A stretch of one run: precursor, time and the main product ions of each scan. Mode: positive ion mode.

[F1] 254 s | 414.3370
(107.0822, 3);(145.0974, 3);(162.9897, 4);(172.9454, 2);(179.0394, 2);(197.9381, 2);(205.1286, 3);(240.0421, 2);(242.0981, 5);(259.0171, 3);(277.2140, 4);(281.0772, 3);(291.2144, 3);(298.2235, 3);(299.1176, 3);(299.9532, 4);(302.9924, 3);(305.0927, 3);(305.1630, 2);(316.9631, 3);(339.9656, 3);(342.2923, 2);(346.1210, 4);(387.8181, 4);(389.1294, 3);(397.1975, 4);(410.9626, 2);(414.3381, 100)

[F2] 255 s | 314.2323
(85.0280, 12);(86.0337, 14);(98.9736, 12);(107.0032, 8);(112.9212, 11);(130.0264, 13);(144.0992, 11);(146.1801, 11);(165.0506, 16);(187.0610, 13);(210.1184, 14);(219.9749, 14);(221.9020, 10);(233.1811, 11);(237.1102, 16);(255.1581, 9);(256.0968, 10);(262.1403, 13);(266.1009, 11);(270.1033, 13);(271.2392, 9);(271.2660, 13);(285.0559, 8);(297.1708, 12);(297.2462, 10);(303.2709, 11);(312.2211, 8);(314.2356, 100)

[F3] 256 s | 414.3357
(91.0525, 13);(99.0372, 8);(142.9329, 11);(145.0993, 8);(169.1015, 12);(183.0733, 7);(187.1282, 6);(192.1156, 11);(193.0854, 9);(207.0642, 16);(214.1239, 7);(214.9263, 9);(215.0276, 11);(221.1087, 10);(234.1059, 7);(240.9902, 10);(285.2551, 10);(331.0280, 6);(333.1398, 12);(349.2330, 9);(357.8577, 11);(361.1066, 12);(369.0569, 6);(379.1536, 7);(397.1456, 7);(404.9811, 14);(412.2321, 10);(414.3350, 100)

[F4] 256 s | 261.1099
(133.0030, 13);(136.0777, 11);(139.1106, 16);(143.0094, 12);(145.1035, 13);(149.0120, 13);(158.9711, 8);(164.9376, 7);(176.9587, 13);(176.9832, 9);(191.0488, 15);(193.0010, 13);(202.0808, 15);(203.0542, 7);(218.8244, 10);(223.0887, 13);(225.0714, 13);(231.0857, 4);(243.1189, 10);(254.1543, 30);(261.1076, 100)

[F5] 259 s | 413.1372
(107.0485, 5);(142.9381, 100);(143.0847, 4);(145.0968, 5);(165.0358, 4);(171.1162, 5);(197.1321, 14);(198.1341, 8);(213.1636, 9);(239.1770, 4);(253.1942, 12);(254.1972, 28);(272.2142, 4);(337.1634, 6);(352.1323, 4);(352.1716, 10);(353.1628, 4);(396.1840, 4);(411.2162, 8);(413.1333, 14)

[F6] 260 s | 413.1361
(107.0849, 8);(131.0827, 12);(142.9370, 100);(156.0860, 5);(157.1076, 5);(160.9500, 6);(169.0816, 5);(177.1118, 5);(182.1068, 7);(186.1341, 10);(197.0738, 4);(200.1382, 4);(211.9324, 4);(214.1654, 8);(235.1024, 6);(253.1956, 17);(254.1972, 40);(256.0815, 5);(271.2044, 14);(272.2040, 9);(333.2048, 7);(340.9651, 6);(352.1578, 7);(353.1699, 10);(411.2113, 7);(413.1388, 15)

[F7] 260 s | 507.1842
(113.9632, 16);(136.9217, 67);(138.9185, 22);(142.9375, 15);(154.9321, 30);(154.9877, 16);(211.9288, 17);(247.9589, 16);(253.1912, 21);(309.1647, 22);(325.1274, 24);(327.1595, 46);(340.1855, 18);(343.1368, 57);(345.1724, 39);(361.1494, 16);(363.1967, 21);(413.1318, 17);(425.1328, 16);(425.1638, 18);(443.1393, 100);(462.1499, 16);(464.1442, 21);(466.1562, 21);(467.1594, 20);(483.1705, 19);(484.1686, 38);(485.1539, 18)

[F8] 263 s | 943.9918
(121.1016, 9);(142.9350, 13);(152.0294, 9);(164.9186, 11);(271.2021, 10);(375.2558, 9);(376.8365, 11);(379.0639, 9);(386.0784, 12);(443.2326, 9);(515.1102, 8);(525.0952, 8);(545.9638, 9);(557.3004, 8);(565.0892, 9);(572.2867, 8);(618.7903, 8);(633.3030, 8);(647.4178, 11);(649.8762, 8);(712.6478, 8);(746.8578, 8);(792.7515, 13);(836.0382, 9);(886.8099, 15);(887.2378, 13);(935.9849, 17);(943.9944, 100)

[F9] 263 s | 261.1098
(118.9409, 2);(140.9595, 4);(141.9570, 18);(145.0658, 12);(170.0676, 10);(176.9825, 4);(179.0400, 5);(203.0274, 5);(203.0985, 8);(203.1201, 5);(223.1158, 7);(225.1112, 7);(225.8031, 8);(230.0948, 9);(244.1491, 6);(253.2083, 8);(255.8221, 5);(261.1102, 100)

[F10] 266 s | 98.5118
(86.5036, 13);(87.0044, 100);(98.5113, 56)

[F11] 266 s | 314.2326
(85.0297, 20);(144.1051, 6);(150.0638, 7);(156.0300, 7);(164.0633, 6);(177.0186, 4);(180.9250, 4);(190.1127, 6);(198.0897, 4);(217.0832, 5);(219.1397, 7);(223.0948, 8);(237.1565, 7);(245.1458, 5);(253.1115, 5);(253.1479, 6);(255.1624, 5);(256.1606, 4);(256.2321, 6);(258.9234, 4);(260.1035, 6);(261.1857, 4);(272.1133, 4);(297.2218, 5);(299.1889, 4);(309.0844, 6);(312.2186, 6);(314.2338, 100)

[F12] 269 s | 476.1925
(84.0819, 8);(95.0474, 7);(101.0253, 7);(141.0724, 10);(142.9359, 14);(163.0392, 7);(164.9209, 12);(169.0647, 12);(170.0740, 8);(181.0823, 22);(185.1305, 8);(187.0768, 24);(197.0586, 13);(201.1150, 9);(215.0701, 33);(223.1044, 7);(227.1428, 7);(239.1288, 7);(291.1628, 7);(299.1253, 8);(300.1576, 100);(301.1614, 28);(327.9400, 9);(330.0374, 8);(371.1862, 7);(376.1525, 7);(416.9926, 8);(476.1860, 17)

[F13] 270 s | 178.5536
(101.9497, 20);(117.0663, 19);(118.0788, 11);(124.0654, 20);(137.0327, 9);(139.0376, 60);(153.0525, 100);(155.9735, 25);(156.1384, 12);(164.9800, 18);(165.0033, 11);(165.0647, 27)

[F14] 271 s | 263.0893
(86.0961, 14);(99.0429, 11);(101.0005, 10);(123.0452, 11);(127.0723, 9);(138.1046, 6);(152.0777, 7);(156.0869, 13);(178.9650, 9);(181.0102, 17);(193.0618, 12);(197.1049, 8);(202.0156, 8);(202.0902, 8);(202.1392, 13);(202.9865, 14);(217.0793, 8);(221.0323, 11);(230.0224, 14);(240.1223, 13);(247.0701, 8);(250.8854, 8);(255.0435, 8);(263.0869, 100)

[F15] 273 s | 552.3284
(104.1067, 26);(140.0694, 17);(157.1026, 12);(184.0739, 100);(195.9655, 18);(206.0282, 12);(228.9279, 12);(245.0682, 10);(273.1853, 18);(301.1213, 12);(320.9186, 12);(329.1836, 10);(331.1492, 10);(339.1004, 12);(339.1826, 12);(349.0599, 16);(373.1125, 11);(375.0899, 11);(410.9508, 11);(424.1990, 11);(498.4998, 35);(507.4827, 16);(511.2391, 14);(527.0017, 14);(527.4867, 23);(534.3104, 28);(535.3164, 16);(552.3357, 83)

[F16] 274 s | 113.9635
(90.9461, 39);(113.9638, 100)

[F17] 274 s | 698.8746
(86.0963, 46);(129.1015, 79);(179.1207, 38);(184.1174, 46);(198.1198, 38);(201.1243, 100);(203.1574, 60);(226.1232, 64);(227.1070, 38);(230.1217, 42);(238.9189, 40);(241.1574, 43);(243.1230, 47);(284.8375, 43);(315.1563, 43);(323.0894, 44);(327.0962, 38);(382.1338, 39);(384.8312, 38);(400.4727, 40);(479.2094, 45);(504.1086, 71);(507.9538, 43);(560.8162, 44);(567.2375, 54);(622.1305, 44);(674.3632, 51);(698.8806, 98)

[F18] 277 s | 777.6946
(196.0781, 6);(197.0562, 7);(259.9572, 12);(309.9432, 4);(322.9587, 6);(323.9589, 17);(324.9683, 5);(350.9762, 11);(351.9512, 5);(591.7551, 6);(604.7751, 5);(633.7676, 12);(715.8672, 4);(718.6440, 5);(731.6319, 8);(731.6891, 100);(732.6887, 23);(734.7625, 4);(757.2545, 4);(760.6562, 10);(777.6965, 70)

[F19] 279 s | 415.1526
(93.0610, 8);(108.0442, 10);(134.1082, 7);(142.9392, 100);(144.9293, 11);(159.1151, 10);(160.9545, 11);(163.1177, 9);(191.1406, 8);(200.1559, 15);(229.1094, 8);(246.1503, 9);(255.0420, 9);(255.2083, 14);(256.2103, 21);(257.2136, 9);(273.2144, 12);(274.2203, 9);(301.1357, 9);(315.1205, 9);(321.2546, 14);(324.1256, 11);(333.1105, 7);(336.2726, 14);(354.1795, 34);(392.0336, 8);(396.0835, 8);(415.1539, 57)

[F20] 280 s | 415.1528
(105.9850, 11);(106.0701, 9);(109.0969, 11);(118.0510, 9);(135.1137, 14);(136.0865, 9);(142.9390, 100);(147.1177, 19);(149.1253, 14);(152.0327, 9);(157.0261, 13);(159.1175, 14);(167.0457, 14);(173.1377, 13);(177.0769, 14);(249.0522, 18);(255.2080, 27);(273.2166, 10);(313.1193, 10);(316.1046, 10);(353.1828, 11);(354.1940, 16);(355.1898, 12);(373.1887, 11);(379.2377, 12);(396.2879, 10);(413.2705, 13);(415.1503, 42)

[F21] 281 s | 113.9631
(90.9467, 12);(100.9418, 13);(113.9634, 100)

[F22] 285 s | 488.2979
(123.0811, 6);(131.0495, 4);(141.0709, 7);(142.9390, 13);(144.9325, 5);(145.0987, 7);(155.8627, 7);(169.0633, 8);(181.0815, 5);(201.0876, 8);(214.0610, 6);(217.9979, 5);(229.0837, 7);(262.8895, 5);(314.1723, 42);(331.2329, 8);(332.9359, 4);(339.2530, 5);(346.9832, 9);(401.1849, 4);(405.1059, 5);(427.1929, 7);(445.1510, 4);(468.2396, 4);(470.2827, 10);(480.1046, 6);(485.2868, 5);(488.2933, 100)

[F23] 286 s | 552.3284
(99.0804, 8);(104.1059, 55);(115.9588, 8);(124.9971, 22);(184.0748, 100);(185.0756, 11);(196.9510, 6);(231.2058, 6);(251.1003, 8);(258.1070, 15);(283.2152, 11);(292.1211, 8);(298.1833, 11);(309.1158, 6);(342.2024, 6);(379.1911, 6);(379.2388, 6);(412.2100, 7);(454.2988, 13);(480.0103, 11);(492.2680, 6);(498.4865, 6);(501.6053, 7);(526.9941, 8);(534.3202, 44);(535.3267, 11);(550.3991, 10);(552.3343, 94)

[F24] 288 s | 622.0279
(125.9899, 3);(184.0738, 3);(201.1656, 2);(206.9668, 3);(225.9249, 3);(227.9251, 2);(228.9066, 2);(245.9361, 3);(248.9144, 3);(252.1617, 3);(274.9301, 3);(289.9466, 4);(290.9272, 3);(334.9366, 2);(339.2894, 2);(395.9630, 2);(413.9776, 5);(414.3019, 10);(432.3180, 11);(450.3148, 2);(450.9073, 2);(455.9868, 3);(475.9956, 2);(477.9863, 4);(540.0056, 10);(618.1262, 2);(618.2303, 3);(622.0278, 100)

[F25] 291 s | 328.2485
(83.0873, 2);(85.0277, 24);(125.1288, 4);(141.0713, 5);(144.1044, 8);(167.1475, 3);(185.1615, 3);(189.9460, 4);(194.0840, 2);(209.1106, 2);(235.1074, 4);(248.1393, 3);(252.0141, 5);(267.2385, 4);(269.1728, 11);(273.0966, 4);(290.2067, 3);(295.9224, 3);(304.9883, 4);(328.2495, 100)

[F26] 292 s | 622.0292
(191.9610, 3);(205.1591, 3);(206.9682, 5);(212.9158, 4);(228.9056, 3);(232.9206, 2);(243.9405, 4);(245.9397, 4);(247.9334, 6);(274.9290, 3);(287.9497, 5);(288.9226, 3);(289.9449, 3);(309.9591, 3);(329.9633, 3);(331.9495, 3);(339.2666, 4);(350.9482, 3);(351.9578, 3);(393.9727, 4);(413.9726, 4);(414.3001, 7);(432.3164, 9);(475.9858, 5);(477.9885, 5);(540.0123, 11);(619.6014, 3);(622.0288, 100)

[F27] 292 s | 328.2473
(84.0787, 6);(85.0295, 27);(140.0817, 10);(144.0856, 8);(147.1147, 15);(149.1293, 9);(175.9657, 6);(181.9701, 5);(211.9405, 12);(227.0717, 11);(269.1801, 16);(272.1719, 7);(277.1062, 12);(311.9607, 9);(326.1841, 14);(328.2492, 100)

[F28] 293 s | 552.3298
(99.0784, 8);(104.1065, 23);(115.9566, 5);(125.0007, 21);(133.9705, 7);(149.0967, 7);(171.1146, 6);(184.0740, 100);(185.0783, 6);(239.9427, 6);(254.1412, 6);(335.8813, 5);(345.1602, 9);(346.2145, 5);(362.2292, 7);(393.1675, 5);(409.1107, 6);(411.0858, 7);(432.0778, 6);(439.2191, 6);(452.2424, 9);(491.1902, 6);(517.3123, 7);(526.9811, 10);(527.4999, 7);(534.1968, 5);(535.3249, 7);(552.3345, 55)

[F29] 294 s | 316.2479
(84.9884, 8);(85.0260, 40);(95.0715, 5);(130.9980, 11);(131.9781, 7);(151.0957, 9);(183.1142, 12);(204.9842, 9);(215.1237, 9);(222.9882, 6);(234.9914, 3);(238.1845, 8);(242.9918, 3);(253.0131, 10);(257.1619, 8);(275.2559, 5);(299.1976, 7);(308.0405, 6);(314.2051, 5);(316.2510, 100)

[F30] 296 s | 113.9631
(90.9416, 7);(100.9428, 13);(110.9685, 9);(113.9625, 100)

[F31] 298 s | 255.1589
(95.0854, 4);(109.1023, 9);(119.0918, 4);(137.0997, 6);(139.0719, 7);(149.1317, 4);(151.1501, 7);(167.1463, 4);(191.1432, 6);(193.1577, 7);(195.1380, 100);(196.1409, 16);(237.1458, 6);(255.1609, 61)

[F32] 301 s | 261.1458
(80.9476, 8);(82.9410, 10);(114.0939, 16);(120.0840, 14);(130.8863, 10);(135.0010, 18);(136.1208, 19);(145.0714, 16);(147.0406, 9);(155.0546, 14);(156.1175, 5);(177.0914, 8);(183.0129, 8);(201.9251, 14);(217.0628, 11);(239.0516, 8);(243.0033, 9);(258.2194, 17);(261.1479, 100)

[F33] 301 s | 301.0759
(79.0539, 5);(84.0433, 8);(93.0720, 8);(155.0831, 10);(158.1542, 5);(175.0058, 8);(181.0879, 9);(188.0289, 11);(190.0368, 10);(195.0267, 12);(196.1242, 6);(210.9309, 6);(217.0714, 9);(237.1806, 13);(238.9394, 9);(242.1730, 6);(242.9970, 13);(247.0399, 7);(255.1649, 9);(260.9177, 7);(260.9661, 8);(264.1125, 9);(266.0594, 17);(267.0697, 13);(274.8848, 7);(284.1938, 8);(299.2318, 15);(301.0766, 100)

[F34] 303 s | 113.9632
(113.0212, 9);(113.0553, 8);(113.9628, 100);(114.0355, 8);(114.0530, 7);(114.0901, 27)

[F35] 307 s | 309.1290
(80.9476, 100);(105.0672, 57);(134.9962, 62);(137.0565, 74);(152.9857, 68);(185.1242, 51);(244.9973, 38);(247.0784, 72);(251.0702, 74);(273.1549, 40);(275.1990, 74);(283.1167, 89);(289.2361, 64);(293.2074, 85);(307.1970, 79)

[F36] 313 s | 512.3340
(104.1060, 25);(109.0998, 5);(116.0545, 8);(124.9995, 8);(129.1056, 5);(131.0028, 6);(149.1301, 5);(151.9393, 6);(183.9646, 5);(184.0727, 99);(207.9663, 5);(218.9810, 6);(245.0378, 5);(245.0785, 8);(246.0807, 5);(267.0159, 5);(270.9244, 7);(289.1443, 13);(300.1416, 5);(303.2391, 7);(310.9587, 8);(315.0756, 5);(379.1882, 6);(412.0148, 6);(484.1482, 5);(494.3278, 9);(494.9686, 5);(512.3297, 100)

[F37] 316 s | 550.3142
(86.0965, 14);(89.0578, 7);(104.1089, 36);(115.9596, 12);(121.0990, 8);(158.0973, 7);(184.0745, 64);(185.0836, 8);(215.0236, 7);(217.0567, 8);(238.9491, 6);(240.0974, 7);(289.1307, 8);(374.2022, 6);(376.2935, 7);(381.1094, 6);(435.2086, 7);(440.4743, 7);(447.8506, 6);(471.1935, 6);(482.2233, 8);(518.4733, 9);(526.4992, 6);(527.0024, 8);(527.4950, 8);(531.4957, 7);(537.0134, 11);(550.3167, 100)

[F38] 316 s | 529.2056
(89.0563, 12);(140.0695, 11);(163.0408, 14);(173.0914, 11);(184.0738, 14);(185.0916, 11);(191.0682, 12);(215.1388, 10);(270.0966, 12);(291.1611, 11);(307.1620, 12);(319.9523, 14);(335.9981, 13);(339.1640, 14);(353.1698, 39);(376.1045, 13);(392.1220, 13);(395.0002, 11);(401.0812, 14);(402.9013, 11);(409.0254, 14);(439.2073, 14);(439.3122, 14);(446.9798, 13);(477.0712, 13);(482.9414, 11);(498.9822, 12);(529.2083, 100)

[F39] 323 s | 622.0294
(89.0592, 6);(99.0424, 4);(133.0886, 9);(155.0850, 4);(157.0845, 4);(177.1056, 9);(215.0032, 4);(227.9254, 5);(235.7948, 4);(246.9164, 6);(269.9414, 7);(274.9317, 4);(289.9438, 6);(290.9226, 7);(331.9516, 6);(333.0986, 4);(351.9626, 10);(354.1622, 4);(355.0177, 4);(393.1891, 4);(413.9789, 5);(426.9065, 4);(455.9969, 5);(475.9977, 4);(518.0070, 4);(533.2565, 4);(539.9985, 11);(622.0300, 100)

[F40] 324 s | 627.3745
(129.1033, 15);(135.1175, 14);(147.1199, 16);(149.1238, 18);(157.0779, 19);(166.1020, 15);(177.0462, 15);(177.1142, 15);(184.0708, 23);(224.1709, 13);(246.1911, 18);(284.0361, 16);(301.2223, 14);(309.1557, 17);(313.0383, 14);(342.0559, 14);(345.9912, 19);(397.1907, 16);(415.2724, 18);(415.3195, 100);(426.1797, 18);(437.1827, 13);(451.3491, 21);(499.9927, 14);(510.6894, 13);(527.1700, 18);(559.0702, 14);(564.9313, 13)

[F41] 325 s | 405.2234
(95.0123, 10);(95.0827, 8);(156.0543, 7);(163.1480, 9);(172.0714, 10);(183.0995, 10);(183.9792, 14);(194.1141, 7);(218.0877, 8);(221.1187, 13);(222.1174, 8);(231.1331, 8);(231.1740, 10);(235.1127, 9);(243.2135, 6);(270.9819, 9);(293.0592, 6);(299.1824, 6);(309.1605, 9);(310.9403, 10);(344.8020, 8);(375.7302, 10);(387.2191, 6);(389.2285, 11);(389.2641, 7);(403.2087, 15);(403.2642, 9);(405.2262, 100)

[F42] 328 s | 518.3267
(86.0987, 13);(104.1075, 14);(124.9967, 8);(140.0699, 8);(145.1020, 7);(153.1313, 8);(155.0427, 8);(181.9694, 7);(184.0744, 100);(185.0767, 8);(198.9671, 8);(233.0815, 12);(237.2421, 7);(241.1258, 7);(245.0724, 8);(254.9895, 7);(278.0705, 8);(279.1465, 7);(281.9293, 7);(347.9067, 8);(349.0075, 8);(411.2177, 7);(413.2355, 14);(423.2645, 10);(450.1800, 8);(474.9630, 8);(498.9999, 10);(518.3273, 69)

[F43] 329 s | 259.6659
(81.0685, 16);(82.9776, 5);(83.0866, 11);(86.0953, 12);(93.0696, 6);(95.0862, 21);(104.1058, 58);(106.0276, 5);(108.0887, 5);(109.1023, 8);(125.0027, 9);(133.0905, 7);(137.1286, 13);(138.1368, 6);(149.0947, 11);(155.0079, 13);(161.9464, 6);(166.0685, 6);(184.0376, 6);(184.0750, 100);(187.1494, 6);(191.1451, 5);(192.1399, 5);(197.0122, 8);(199.1350, 8);(218.0076, 5);(236.1126, 5);(258.1090, 11)

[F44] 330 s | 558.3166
(86.0950, 9);(104.1060, 35);(184.0727, 100);(185.0808, 6);(335.2574, 5);(375.2546, 6);(499.2455, 50);(500.2447, 10);(540.3204, 6);(542.3236, 20);(543.3262, 7);(555.3081, 6);(555.8071, 6);(558.3181, 59)

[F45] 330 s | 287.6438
(79.0536, 39);(81.0697, 85);(82.0728, 39);(87.0067, 38);(104.1068, 100);(131.0853, 62);(139.0297, 57);(139.1109, 38);(155.0763, 37);(170.0771, 39);(180.9553, 39);(184.0787, 82);(199.1473, 43);(201.0198, 37);(205.1418, 51);(217.1201, 38);(228.9787, 44);(238.8609, 36);(240.1133, 37);(247.2343, 46);(248.0510, 36);(250.1153, 38);(254.1363, 38);(263.1493, 43);(272.2357, 38);(275.0728, 37);(279.1353, 49);(284.7830, 47)

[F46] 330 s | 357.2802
(91.0558, 13);(97.0649, 7);(105.0702, 11);(107.0843, 18);(123.1162, 8);(129.0967, 9);(131.0831, 15);(133.1041, 11);(134.0355, 9);(137.0942, 16);(149.0943, 7);(159.1194, 16);(165.0908, 8);(181.1025, 9);(195.1229, 8);(195.1367, 9);(207.1374, 9);(227.1059, 8);(245.1317, 8);(253.1426, 9);(265.1938, 10);(286.0578, 7);(287.2025, 8);(323.1899, 11);(339.1993, 11);(341.1956, 11);(355.2667, 22);(357.2775, 100)

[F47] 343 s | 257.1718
(89.0561, 3);(104.1069, 6);(132.9627, 5);(137.0964, 6);(171.1209, 4);(177.1649, 10);(217.0202, 10);(223.1643, 6);(228.9526, 7);(233.9900, 4);(236.8692, 4);(237.1315, 4);(237.2083, 5);(253.0763, 6);(257.1729, 100)

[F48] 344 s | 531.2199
(104.1064, 19);(125.0003, 4);(145.1015, 3);(184.0734, 49);(199.0587, 2);(204.1114, 3);(229.0841, 2);(235.1539, 4);(258.1135, 2);(308.1273, 6);(309.1809, 18);(310.1871, 5);(355.1902, 38);(356.1915, 12);(371.1496, 2);(373.2020, 5);(465.2876, 3);(485.2085, 8);(486.2274, 5);(528.7062, 2);(531.2219, 100)

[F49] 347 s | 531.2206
(104.1075, 68);(107.0883, 13);(165.0758, 11);(184.0726, 100);(187.0825, 14);(190.8551, 16);(197.1513, 9);(258.1181, 14);(272.1991, 10);(281.9850, 11);(310.1845, 9);(313.1365, 8);(353.3235, 9);(354.9237, 8);(355.1891, 40);(359.1974, 10);(367.0122, 9);(412.6711, 14);(424.9442, 9);(432.2087, 9);(436.1435, 12);(442.1743, 10);(457.0667, 9);(458.6618, 11);(485.2067, 12);(491.1452, 15);(516.2721, 10);(531.2194, 66)

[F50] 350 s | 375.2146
(80.0490, 10);(82.0629, 11);(131.0463, 11);(133.0876, 10);(147.0786, 23);(148.0619, 11);(164.1253, 15);(173.1339, 11);(182.9882, 11);(191.0969, 12);(195.1002, 16);(195.1361, 13);(201.0924, 12);(205.1312, 11);(209.0760, 23);(215.1395, 20);(227.1034, 11);(246.9691, 12);(251.1255, 12);(257.1511, 11);(262.1642, 12);(262.2533, 41);(270.9096, 15);(292.0329, 11);(295.1841, 12);(302.9368, 12);(353.1270, 12);(375.2153, 100)

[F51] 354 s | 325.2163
(77.0048, 20);(83.0844, 16);(85.0269, 18);(91.0545, 23);(94.0718, 14);(105.0781, 31);(117.0695, 31);(129.0710, 27);(131.0862, 28);(133.0898, 14);(147.1153, 28);(154.0810, 15);(157.1044, 16);(173.9619, 14);(181.0990, 18);(184.1191, 28);(186.1004, 14);(187.1476, 15);(188.1380, 20);(195.1109, 43);(211.1458, 18);(235.0930, 14);(243.1399, 18);(265.1473, 16);(277.2125, 15);(307.2071, 16);(310.1521, 14);(325.2197, 100)

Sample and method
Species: Homo sapiens
Mass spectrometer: maXis 4G
Preparation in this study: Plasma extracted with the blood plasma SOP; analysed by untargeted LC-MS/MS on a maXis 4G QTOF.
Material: blood plasma
Clinical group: healthy
Project: Nobel twin study blood plasma
Tags: blood, serum, twins, NAFLD, Cirrhosis
Repository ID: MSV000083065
